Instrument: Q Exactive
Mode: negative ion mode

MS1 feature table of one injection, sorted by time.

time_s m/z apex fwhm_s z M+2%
546 407.029 7.0e4 10 - -
546 608.161 6.8e4 6 - -
546 396.080 6.7e4 4 - -
546 278.003 5.4e4 6 - -
546 448.079 5.1e4 7 - -
546 491.086 4.9e4 7 - -
547 348.063 4.9e5 13 - -
547 361.023 4.1e5 5 1 -
547 479.086 1.6e5 6 - -
547 373.059 3.7e4 6 - -
547 382.064 2.9e5 10 - -
547 429.049 1.4e5 6 - -
547 382.552 1.3e5 4 - -
547 619.099 1.2e5 4 - -
549 174.999 4.5e5 6 - -
549 372.031 3.9e5 6 - -
549 207.015 3.0e5 9 - -
549 374.054 2.9e5 7 - -
549 551.071 1.6e5 4 - -
549 507.079 1.5e5 4 - -
550 390.037 4.0e5 12 - -
550 347.027 3.2e5 4 - -
550 300.040 3.1e5 8 - -
550 349.043 2.0e5 10 - -
550 533.060 1.9e5 22 - -
550 544.070 1.8e5 7 - -
551 350.889 7.7e4 6 - -
551 322.022 5.8e4 13 - -
551 520.093 3.8e4 15 - -
553 351.232 4.4e5 6 - -
555 394.017 3.0e5 4 - -
555 350.885 2.9e5 10 - -
556 350.992 3.9e4 13 - -
556 369.057 5.2e5 4 - -
556 551.036 2.5e5 4 - -
557 231.063 1.1e5 15 - -
557 359.062 8.3e4 15 - -
557 452.981 4.4e4 23 - -
559 381.025 8.9e4 23 - -
559 352.038 6.7e4 23 - -
